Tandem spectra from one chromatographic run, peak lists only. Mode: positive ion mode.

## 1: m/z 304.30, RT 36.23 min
> m=91.16 h=36
> m=160.46 h=14
> m=176.07 h=23
> m=201.13 h=19
> m=207.14 h=27
> m=214.58 h=11
> m=272.14 h=22
> m=285.23 h=32
> m=286.21 h=22
> m=304.30 h=100
> m=304.39 h=19

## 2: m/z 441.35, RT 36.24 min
> m=81.82 h=11
> m=121.07 h=34
> m=189.00 h=27
> m=200.00 h=32
> m=205.90 h=27
> m=209.13 h=26
> m=217.13 h=31
> m=275.72 h=27
> m=326.22 h=37
> m=371.16 h=9
> m=373.22 h=27
> m=394.88 h=18
> m=396.28 h=34
> m=421.76 h=23
> m=438.50 h=22
> m=438.76 h=20
> m=439.50 h=20
> m=439.82 h=9
> m=441.23 h=99
> m=441.27 h=23
> m=441.35 h=100
> m=441.66 h=8

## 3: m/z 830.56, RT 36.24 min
> m=102.35 h=46
> m=147.08 h=34
> m=184.07 h=100
> m=184.10 h=32
> m=205.14 h=36
> m=263.24 h=33
> m=327.23 h=37
> m=329.19 h=34
> m=341.30 h=40
> m=433.23 h=32
> m=435.29 h=31
> m=443.18 h=32
> m=629.80 h=35
> m=630.57 h=32
> m=691.46 h=35
> m=722.50 h=31
> m=723.48 h=31
> m=776.51 h=33
> m=828.03 h=39
> m=828.54 h=49
> m=830.31 h=41
> m=830.57 h=43

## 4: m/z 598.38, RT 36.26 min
> m=81.04 h=31
> m=132.33 h=40
> m=149.13 h=32
> m=152.85 h=27
> m=184.08 h=79
> m=199.05 h=35
> m=207.35 h=37
> m=239.89 h=31
> m=277.14 h=33
> m=313.17 h=29
> m=338.58 h=39
> m=365.13 h=30
> m=398.79 h=40
> m=414.77 h=44
> m=526.34 h=38
> m=539.36 h=27
> m=579.55 h=31
> m=595.39 h=100
> m=596.35 h=30
> m=596.39 h=40
> m=598.29 h=29
> m=598.37 h=61

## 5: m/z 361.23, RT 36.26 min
> m=111.04 h=37
> m=125.13 h=36
> m=158.96 h=47
> m=180.98 h=39
> m=182.30 h=39
> m=188.14 h=38
> m=191.17 h=57
> m=226.95 h=86
> m=238.25 h=34
> m=259.02 h=31
> m=264.26 h=33
> m=280.88 h=29
> m=300.22 h=39
> m=300.98 h=41
> m=307.17 h=30
> m=341.32 h=33
> m=342.30 h=36
> m=359.12 h=37
> m=359.29 h=29
> m=361.20 h=49
> m=361.24 h=100
> m=361.28 h=43

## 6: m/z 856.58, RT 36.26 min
> m=173.13 h=31
> m=184.07 h=100
> m=185.08 h=41
> m=208.01 h=33
> m=275.15 h=32
> m=304.12 h=35
> m=365.34 h=34
> m=421.23 h=38
> m=443.33 h=28
> m=511.28 h=28
> m=550.50 h=31
> m=607.50 h=28
> m=653.53 h=31
> m=711.16 h=32
> m=726.50 h=31
> m=754.53 h=30
> m=796.47 h=31
> m=852.60 h=36
> m=853.55 h=39
> m=854.57 h=50
> m=856.54 h=40
> m=856.58 h=45

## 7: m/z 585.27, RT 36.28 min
> m=76.55 h=17
> m=92.77 h=15
> m=115.94 h=15
> m=121.10 h=14
> m=137.37 h=17
> m=170.12 h=14
> m=180.57 h=16
> m=181.06 h=18
> m=250.32 h=21
> m=271.14 h=28
> m=272.17 h=18
> m=298.12 h=15
> m=299.14 h=100
> m=300.16 h=33
> m=322.87 h=17
> m=323.13 h=14
> m=370.97 h=21
> m=422.23 h=15
> m=467.27 h=15
> m=526.25 h=15
> m=583.25 h=26
> m=585.35 h=16

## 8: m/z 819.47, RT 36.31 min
> m=99.01 h=10
> m=101.25 h=11
> m=115.12 h=11
> m=146.98 h=13
> m=184.07 h=44
> m=185.08 h=11
> m=321.15 h=16
> m=382.27 h=10
> m=417.91 h=11
> m=421.23 h=100
> m=422.23 h=28
> m=422.28 h=14
> m=423.24 h=19
> m=654.58 h=10
> m=723.55 h=11
> m=782.58 h=14
> m=786.01 h=11
> m=787.58 h=12
> m=793.43 h=11
> m=815.55 h=10
> m=816.55 h=16
> m=819.52 h=11

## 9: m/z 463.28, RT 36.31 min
> m=88.80 h=5
> m=133.71 h=29
> m=142.02 h=38
> m=204.15 h=38
> m=209.03 h=12
> m=227.05 h=26
> m=228.07 h=5
> m=288.14 h=31
> m=299.16 h=55
> m=299.20 h=38
> m=317.04 h=12
> m=320.69 h=47
> m=321.21 h=35
> m=348.50 h=27
> m=395.22 h=26
> m=399.25 h=45
> m=399.78 h=32
> m=399.81 h=13
> m=460.33 h=34
> m=463.21 h=30
> m=463.27 h=100
> m=463.34 h=76

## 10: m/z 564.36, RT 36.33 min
> m=48.85 h=28
> m=105.04 h=26
> m=177.76 h=28
> m=184.07 h=100
> m=185.12 h=28
> m=262.26 h=27
> m=329.29 h=27
> m=346.24 h=35
> m=394.40 h=24
> m=415.74 h=31
> m=425.41 h=25
> m=430.90 h=38
> m=506.51 h=25
> m=528.56 h=33
> m=550.28 h=27
> m=561.39 h=24
> m=561.43 h=28
> m=562.31 h=56
> m=562.35 h=23
> m=564.24 h=28
> m=564.37 h=69
> m=564.43 h=24

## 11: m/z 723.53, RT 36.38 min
> m=107.10 h=33
> m=115.54 h=40
> m=120.97 h=34
> m=121.10 h=31
> m=146.98 h=45
> m=158.43 h=41
> m=177.00 h=39
> m=184.07 h=100
> m=205.15 h=30
> m=333.12 h=40
> m=340.20 h=29
> m=361.28 h=59
> m=362.28 h=29
> m=365.14 h=40
> m=406.81 h=29
> m=543.43 h=47
> m=557.88 h=34
> m=674.19 h=34
> m=720.64 h=29
> m=723.49 h=34
> m=723.54 h=45
> m=723.58 h=31

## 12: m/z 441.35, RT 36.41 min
> m=86.37 h=24
> m=125.00 h=26
> m=143.02 h=26
> m=199.02 h=15
> m=213.21 h=11
> m=233.90 h=29
> m=257.44 h=23
> m=279.90 h=4
> m=285.90 h=20
> m=308.92 h=28
> m=389.18 h=30
> m=411.44 h=4
> m=438.29 h=27
> m=439.29 h=20
> m=441.24 h=35
> m=441.27 h=67
> m=441.31 h=21
> m=441.36 h=100
> m=441.42 h=17

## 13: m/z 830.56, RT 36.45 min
> m=61.02 h=41
> m=67.28 h=59
> m=76.10 h=39
> m=130.47 h=47
> m=142.16 h=50
> m=146.98 h=67
> m=176.92 h=40
> m=184.07 h=100
> m=185.07 h=39
> m=293.22 h=43
> m=378.22 h=41
> m=385.27 h=44
> m=486.37 h=55
> m=546.31 h=45
> m=650.56 h=44
> m=693.49 h=43
> m=764.83 h=38
> m=782.54 h=38
> m=801.98 h=45
> m=826.63 h=50
> m=828.56 h=54
> m=830.57 h=86

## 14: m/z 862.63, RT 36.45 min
> m=120.96 h=37
> m=184.07 h=100
> m=185.09 h=27
> m=253.60 h=31
> m=282.27 h=27
> m=375.15 h=25
> m=387.12 h=25
> m=485.31 h=28
> m=515.76 h=30
> m=543.45 h=29
> m=544.45 h=30
> m=626.54 h=27
> m=779.81 h=30
> m=793.46 h=30
> m=859.53 h=30
> m=859.62 h=37
> m=860.07 h=29
> m=860.50 h=54
> m=860.62 h=33
> m=862.50 h=48
> m=862.55 h=34
> m=862.61 h=40

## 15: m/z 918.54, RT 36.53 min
> m=341.93 h=53
> m=435.29 h=56
> m=437.92 h=52
> m=538.28 h=49
> m=570.35 h=56
> m=582.36 h=48
> m=600.51 h=68
> m=605.53 h=49
> m=623.33 h=47
> m=732.21 h=49
> m=749.47 h=49
> m=767.59 h=48
> m=782.56 h=100
> m=782.57 h=72
> m=808.62 h=47
> m=853.50 h=60
> m=855.13 h=53
> m=855.70 h=60
> m=860.05 h=62
> m=871.69 h=59
> m=915.59 h=100
> m=918.57 h=59

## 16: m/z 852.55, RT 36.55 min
> m=93.62 h=30
> m=146.99 h=17
> m=184.07 h=100
> m=208.00 h=26
> m=265.25 h=17
> m=398.85 h=17
> m=578.58 h=20
> m=599.50 h=21
> m=600.53 h=22
> m=658.35 h=19
> m=747.53 h=17
> m=758.25 h=27
> m=760.77 h=20
> m=778.74 h=25
> m=782.56 h=18
> m=783.55 h=33
> m=809.63 h=19
> m=833.56 h=18
> m=848.67 h=18
> m=848.72 h=20
> m=852.55 h=31
> m=852.56 h=25

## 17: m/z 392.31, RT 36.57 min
> m=81.92 h=14
> m=93.02 h=13
> m=104.26 h=17
> m=140.96 h=15
> m=147.05 h=19
> m=149.02 h=100
> m=150.03 h=17
> m=153.05 h=17
> m=167.03 h=14
> m=184.07 h=35
> m=192.15 h=19
> m=221.07 h=16
> m=234.04 h=13
> m=260.63 h=18
> m=267.29 h=17
> m=289.50 h=14
> m=331.21 h=17
> m=354.19 h=16
> m=380.76 h=19
> m=390.30 h=19
> m=392.13 h=14
> m=392.30 h=26

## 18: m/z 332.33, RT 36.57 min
> m=92.89 h=68
> m=222.18 h=57
> m=240.26 h=53
> m=245.83 h=57
> m=254.61 h=40
> m=257.97 h=44
> m=283.09 h=49
> m=307.67 h=26
> m=307.82 h=14
> m=312.20 h=59
> m=312.34 h=52
> m=313.28 h=36
> m=317.96 h=60
> m=330.19 h=57
> m=330.24 h=48
> m=332.32 h=100
> m=332.49 h=38

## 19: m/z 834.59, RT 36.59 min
> m=69.10 h=23
> m=146.98 h=34
> m=155.02 h=16
> m=162.96 h=17
> m=176.41 h=15
> m=184.07 h=100
> m=226.09 h=16
> m=269.23 h=17
> m=411.32 h=16
> m=443.25 h=17
> m=561.53 h=16
> m=586.32 h=17
> m=649.50 h=23
> m=651.55 h=16
> m=652.53 h=25
> m=691.91 h=18
> m=771.45 h=19
> m=776.51 h=19
> m=810.63 h=16
> m=832.57 h=52
> m=834.57 h=32
> m=834.62 h=47

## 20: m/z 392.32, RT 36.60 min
> m=119.65 h=14
> m=121.03 h=23
> m=134.12 h=28
> m=136.01 h=24
> m=144.13 h=13
> m=149.02 h=100
> m=149.04 h=33
> m=151.02 h=17
> m=151.08 h=24
> m=167.04 h=44
> m=168.03 h=19
> m=173.25 h=15
> m=217.17 h=23
> m=247.94 h=27
> m=265.02 h=18
> m=281.05 h=20
> m=321.87 h=13
> m=353.29 h=24
> m=373.21 h=19
> m=390.29 h=19
> m=392.26 h=15
> m=392.31 h=22

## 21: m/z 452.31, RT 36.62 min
> m=98.98 h=32
> m=107.08 h=28
> m=134.96 h=32
> m=135.11 h=32
> m=186.14 h=33
> m=189.12 h=43
> m=226.17 h=34
> m=280.30 h=25
> m=281.32 h=39
> m=306.14 h=32
> m=308.03 h=32
> m=313.27 h=52
> m=337.16 h=38
> m=365.19 h=26
> m=381.29 h=29
> m=413.27 h=100
> m=414.27 h=35
> m=434.30 h=29
> m=436.31 h=29
> m=449.20 h=26
> m=449.23 h=29
> m=452.31 h=60

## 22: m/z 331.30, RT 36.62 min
> m=87.11 h=65
> m=135.12 h=77
> m=157.01 h=100
> m=159.12 h=68
> m=163.05 h=52
> m=171.01 h=43
> m=240.27 h=82
> m=240.93 h=45
> m=241.27 h=62
> m=254.06 h=87
> m=265.06 h=38
> m=270.28 h=38
> m=275.07 h=65
> m=276.64 h=50
> m=329.22 h=90
> m=330.97 h=33
> m=331.18 h=55
> m=331.23 h=57
> m=331.30 h=95

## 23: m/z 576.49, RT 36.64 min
> m=67.45 h=22
> m=163.02 h=18
> m=184.06 h=18
> m=226.20 h=23
> m=262.92 h=27
> m=263.13 h=18
> m=271.16 h=19
> m=277.36 h=23
> m=278.92 h=21
> m=319.21 h=19
> m=411.76 h=19
> m=421.78 h=20
> m=437.33 h=30
> m=478.32 h=22
> m=514.97 h=21
> m=532.22 h=19
> m=573.41 h=22
> m=574.37 h=24
> m=576.36 h=35
> m=576.50 h=100
> m=576.57 h=21
> m=576.62 h=18

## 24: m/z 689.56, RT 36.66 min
> m=50.12 h=39
> m=56.48 h=39
> m=75.14 h=28
> m=95.09 h=32
> m=98.99 h=34
> m=99.42 h=35
> m=123.12 h=40
> m=127.14 h=33
> m=128.06 h=32
> m=184.08 h=100
> m=185.08 h=36
> m=249.16 h=30
> m=334.39 h=32
> m=336.14 h=35
> m=350.30 h=45
> m=367.20 h=29
> m=391.23 h=43
> m=456.80 h=35
> m=549.48 h=57
> m=549.51 h=48
> m=686.45 h=34
> m=689.56 h=69

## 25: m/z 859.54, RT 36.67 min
> m=105.04 h=22
> m=120.96 h=22
> m=125.02 h=29
> m=148.98 h=22
> m=152.53 h=20
> m=165.10 h=20
> m=168.14 h=20
> m=184.07 h=100
> m=184.10 h=27
> m=257.14 h=20
> m=279.27 h=20
> m=471.09 h=20
> m=471.43 h=22
> m=474.27 h=20
> m=513.30 h=25
> m=522.53 h=19
> m=547.19 h=21
> m=679.73 h=20
> m=856.63 h=24
> m=857.56 h=28
> m=859.55 h=78
> m=859.59 h=71

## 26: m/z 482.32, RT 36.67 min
> m=67.79 h=23
> m=137.13 h=30
> m=138.01 h=27
> m=170.98 h=20
> m=180.30 h=20
> m=184.09 h=22
> m=188.96 h=21
> m=197.02 h=27
> m=218.97 h=22
> m=244.23 h=20
> m=259.86 h=20
> m=309.09 h=25
> m=310.31 h=20
> m=311.30 h=21
> m=339.32 h=25
> m=341.30 h=100
> m=342.30 h=33
> m=343.30 h=21
> m=352.78 h=24
> m=413.25 h=21
> m=418.82 h=22
> m=480.56 h=28

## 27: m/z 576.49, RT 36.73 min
> m=117.66 h=12
> m=124.93 h=11
> m=134.31 h=13
> m=162.14 h=15
> m=184.07 h=50
> m=185.12 h=19
> m=242.07 h=12
> m=248.21 h=12
> m=292.35 h=16
> m=370.92 h=13
> m=399.29 h=12
> m=461.19 h=13
> m=466.93 h=13
> m=485.24 h=13
> m=544.55 h=14
> m=573.33 h=13
> m=574.37 h=17
> m=576.30 h=30
> m=576.37 h=32
> m=576.49 h=100
> m=576.58 h=20
> m=576.89 h=18

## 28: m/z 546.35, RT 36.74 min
> m=111.79 h=23
> m=114.08 h=27
> m=141.09 h=28
> m=146.98 h=52
> m=155.00 h=22
> m=162.86 h=22
> m=184.88 h=23
> m=201.16 h=20
> m=227.20 h=22
> m=278.96 h=20
> m=341.12 h=30
> m=341.30 h=19
> m=342.30 h=39
> m=343.31 h=26
> m=461.93 h=31
> m=484.96 h=20
> m=487.26 h=25
> m=487.29 h=33
> m=527.29 h=20
> m=544.10 h=24
> m=546.28 h=22
> m=546.36 h=100

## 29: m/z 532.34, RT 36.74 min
> m=57.49 h=15
> m=101.80 h=14
> m=107.08 h=12
> m=138.05 h=18
> m=198.15 h=15
> m=264.27 h=15
> m=266.17 h=13
> m=285.26 h=16
> m=345.23 h=12
> m=357.36 h=14
> m=371.77 h=14
> m=379.69 h=12
> m=391.32 h=100
> m=391.38 h=12
> m=392.33 h=15
> m=392.37 h=15
> m=462.66 h=18
> m=465.21 h=13
> m=522.84 h=15
> m=530.44 h=12
> m=532.44 h=14
> m=532.52 h=12

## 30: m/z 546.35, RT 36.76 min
> m=120.17 h=15
> m=126.14 h=14
> m=130.78 h=17
> m=146.98 h=21
> m=147.98 h=16
> m=159.06 h=16
> m=199.11 h=22
> m=262.04 h=14
> m=265.14 h=17
> m=266.23 h=17
> m=286.01 h=15
> m=290.58 h=18
> m=337.25 h=16
> m=403.29 h=23
> m=409.34 h=14
> m=454.51 h=22
> m=468.91 h=22
> m=487.27 h=45
> m=487.35 h=19
> m=519.80 h=16
> m=543.38 h=16
> m=546.35 h=100

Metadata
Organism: Mus musculus
Instrument: maXis
Sample: material: intestine
Data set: Autism MIA mouse model 20140808
Keywords: proteomics
